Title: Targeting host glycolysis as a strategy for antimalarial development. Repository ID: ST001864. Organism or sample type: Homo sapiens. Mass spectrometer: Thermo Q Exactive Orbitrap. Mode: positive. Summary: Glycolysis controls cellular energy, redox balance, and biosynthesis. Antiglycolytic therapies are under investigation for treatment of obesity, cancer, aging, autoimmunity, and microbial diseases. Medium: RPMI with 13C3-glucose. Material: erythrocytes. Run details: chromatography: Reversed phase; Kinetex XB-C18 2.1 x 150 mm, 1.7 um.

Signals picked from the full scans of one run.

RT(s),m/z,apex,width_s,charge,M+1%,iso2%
63,218.984,3.4e6,4,1,24,29
63,141.051,3.3e6,5,1,13,13
63,265.016,2.6e6,4,1,27,29
63,94.547,1.8e6,5,-,-,-
63,223.989,1.6e6,4,1,23,27
63,169.046,1.2e6,5,-,-,-
63,188.023,9.7e5,5,1,15,-
63,200.973,9.6e5,5,1,23,23
63,164.067,9.6e5,4,-,-,-
63,192.062,6.8e5,5,-,-,-
63,98.551,5.8e5,5,-,-,-
63,93.603,5.4e5,6,-,-,-
63,160.046,5.1e5,5,-,-,-
63,114.559,5.1e5,5,-,-,-
63,68.983,4.8e5,5,-,-,-
63,84.038,4.4e5,5,-,-,-
63,95.546,4.0e5,5,-,-,-
63,296.966,3.9e5,5,-,-,-
63,94.545,3.8e5,6,-,-,-
63,74.034,3.6e5,5,-,-,-
63,186.061,3.0e5,4,-,-,-
63,183.062,3.0e5,5,-,-,-
63,112.113,1.7e6,6,1,8,-
63,72.082,6.2e5,8,-,-,-
63,168.445,4.6e5,6,-,-,-
63,286.958,4.5e5,4,-,-,-
64,203.223,8.0e6,4,1,10,-
64,129.139,3.5e6,6,1,7,-
64,147.113,3.4e6,5,1,7,-
64,133.097,2.6e6,5,1,6,-
64,116.071,2.2e6,4,-,-,-
64,130.086,1.8e6,5,1,8,-
64,271.188,6.7e5,6,-,-,-
64,201.072,3.2e5,4,-,-,-
65,146.165,1.2e7,5,1,7,-
65,215.223,2.4e6,5,1,11,-
65,156.077,1.8e6,5,1,8,-
65,157.084,9.7e5,10,-,-,-
65,301.141,5.0e5,9,-,-,-
65,122.058,4.4e5,8,-,-,-
65,110.072,3.9e5,4,-,-,-
65,268.960,3.8e5,3,-,-,-
65,288.918,1.1e6,4,1,14,22
65,239.162,9.6e5,9,1,13,-
65,204.957,3.9e5,3,-,-,-
65,334.911,3.9e5,4,-,-,-
65,272.943,3.3e5,7,-,-,-
66,320.866,2.8e6,4,1,15,34
66,304.892,1.9e6,4,1,15,29
66,90.977,1.2e6,6,-,-,-
66,236.905,1.2e6,4,1,11,31
66,456.841,8.6e5,4,1,16,35
66,388.854,8.3e5,4,-,-,-
66,472.815,7.8e5,5,1,18,39
66,372.880,7.2e5,4,-,-,-
66,440.867,6.2e5,4,1,16,25
66,356.906,4.3e5,4,-,-,-
66,524.829,4.3e5,4,-,-,-
66,404.828,4.0e5,4,-,-,-
66,220.931,3.4e5,4,-,-,-
66,592.816,3.2e5,3,-,-,-
66,676.777,3.0e5,3,-,-,-
66,390.851,3.0e5,3,-,-,-
67,540.803,4.5e5,4,-,-,-
67,608.790,3.8e5,3,-,-,-
67,556.777,3.4e5,4,-,-,-
67,624.764,3.1e5,4,-,-,-
67,488.790,3.1e5,4,-,-,-
67,692.751,3.0e5,4,-,-,-
67,122.925,5.4e7,3,-,-,-
67,226.952,4.7e5,5,-,-,-
68,287.162,1.3e6,10,1,17,-
68,394.874,1.2e6,5,-,-,-
68,714.746,9.6e5,4,-,-,-
68,630.784,9.0e5,4,-,-,-
68,546.823,7.6e5,4,-,-,-
68,462.862,6.6e5,5,-,-,-
68,209.009,6.2e5,5,-,-,-
68,782.733,5.1e5,3,-,-,-
68,193.035,4.4e5,5,-,-,-
68,698.772,4.3e5,4,-,-,-
68,223.025,4.1e5,4,-,-,-
68,866.694,4.0e5,3,-,-,-
68,614.810,3.3e5,4,-,-,-
69,274.873,3.5e7,4,1,4,22
69,290.847,3.1e7,4,1,3,28
69,206.886,2.1e7,4,1,2,23
69,258.899,1.4e7,4,1,4,14
69,124.923,1.1e7,5,-,-,-
69,190.912,1.0e7,5,-,-,-
69,510.784,7.0e6,3,1,7,35
69,426.822,6.9e6,3,-,-,-
69,442.796,6.4e6,3,1,6,37
69,358.835,6.0e6,3,1,4,28
69,526.757,5.5e6,3,1,7,43
69,189.160,5.1e6,4,1,9,-
69,494.809,4.9e6,3,1,7,29
69,342.861,4.1e6,3,-,-,-
69,410.848,3.8e6,4,-,-,-
69,242.925,3.5e6,5,1,3,7
69,578.771,3.1e6,3,1,9,36
69,594.745,3.1e6,3,-,-,-
69,458.770,2.5e6,3,-,-,-
69,662.732,2.4e6,3,-,-,-
69,478.836,2.3e6,4,1,7,21
69,542.731,2.2e6,3,-,-,-
69,678.706,2.1e6,3,1,12,53
69,428.820,2.0e6,3,-,-,-
69,106.951,2.0e6,6,-,-,-
69,562.797,1.8e6,4,-,-,-
69,646.758,1.8e6,4,1,9,40
69,610.719,1.8e6,3,-,-,-
69,746.693,1.7e6,3,-,-,-
69,730.720,1.6e6,3,1,16,48
69,192.910,1.6e6,5,-,-,-
69,326.887,1.4e6,4,-,-,-
69,596.743,1.3e6,3,-,-,-
69,374.809,1.3e6,3,-,-,-
69,830.655,1.2e6,3,-,-,-
69,762.667,1.2e6,3,-,-,-
69,814.681,1.2e6,3,1,23,59
69,460.768,1.1e6,3,-,-,-
69,664.730,1.1e6,3,-,-,-
69,255.136,1.1e6,8,1,13,-
69,174.938,1.1e6,5,-,-,-
69,544.729,1.0e6,3,-,-,-
69,694.680,1.0e6,3,-,-,-
69,294.843,9.7e5,3,-,-,-
69,748.692,9.4e5,3,-,-,-
69,612.717,9.1e5,3,-,-,-
69,798.707,8.6e5,4,-,-,-
69,344.859,8.2e5,3,-,-,-
69,764.666,8.2e5,3,-,-,-
69,412.846,8.0e5,4,-,-,-
69,173.058,7.8e5,9,-,-,-
69,158.165,7.6e5,8,-,-,-
69,832.653,7.5e5,3,-,-,-
69,846.629,7.0e5,3,-,-,-
69,882.668,6.4e5,3,-,-,-
69,696.678,5.7e5,3,-,-,-
69,564.795,5.4e5,4,-,-,-
69,778.641,5.4e5,3,-,-,-
69,278.869,5.0e5,3,-,-,-
69,376.806,4.6e5,3,-,-,-
69,227.116,4.5e5,3,-,-,-
69,626.693,4.2e5,3,-,-,-
69,514.780,4.2e5,3,-,-,-
69,530.754,4.0e5,3,-,-,-
69,800.705,3.7e5,3,-,-,-
69,210.882,3.5e5,3,-,-,-
69,884.667,3.5e5,3,-,-,-
69,446.792,3.3e5,3,-,-,-
69,632.783,3.2e5,3,-,-,-
69,216.015,2.9e5,5,-,-,-
69,236.080,4.1e6,3,1,10,7
69,317.115,1.8e6,8,1,19,-
69,84.912,1.6e6,6,-,-,-
69,123.928,8.6e5,4,-,-,-
69,251.031,7.2e5,3,-,-,-
69,213.075,5.6e5,3,-,-,-
69,166.951,5.5e5,6,-,-,-
69,122.920,4.8e5,4,-,-,-
69,122.921,4.5e5,3,-,-,-
69,231.989,4.3e5,3,-,-,-
69,284.137,4.2e5,3,-,-,-
69,126.921,4.2e5,4,-,-,-
69,235.057,4.1e5,3,-,-,-
69,246.181,3.6e5,3,-,-,-
69,233.079,3.5e5,12,-,-,-
69,253.120,3.3e5,10,-,-,-
70,315.018,5.9e7,3,1,8,17
70,299.044,2.9e7,3,1,8,9
70,398.979,1.1e7,3,1,9,22
70,383.005,7.7e6,3,-,-,-
70,466.967,4.9e6,3,-,-,-
70,450.993,3.2e6,3,-,-,-
70,482.941,3.1e6,3,-,-,-
70,357.250,2.7e6,3,-,-,-
70,367.031,2.5e6,3,-,-,-
70,550.928,2.4e6,2,-,-,-
70,534.954,2.1e6,2,-,-,-
70,618.915,1.6e6,2,-,-,-
70,634.889,1.5e6,2,-,-,-
70,385.002,1.4e6,3,-,-,-
70,702.877,1.4e6,2,-,-,-
70,602.941,9.3e5,2,-,-,-
70,435.019,8.8e5,3,-,-,-
70,181.962,8.0e5,3,-,-,-
70,151.951,6.9e5,3,-,-,-
70,198.124,6.6e5,3,-,-,-
70,86.909,6.1e5,6,-,-,-
70,325.177,3.0e5,7,-,-,-
70,239.106,2.9e8,3,1,8,4
70,277.062,2.5e8,3,1,8,9
70,261.088,6.9e7,3,1,8,4
70,104.108,3.3e7,3,1,5,-
70,477.205,2.8e7,2,1,18,7
70,515.161,8.8e6,3,-,-,-
70,185.032,6.3e6,3,-,-,-
70,175.119,5.8e6,4,1,7,-
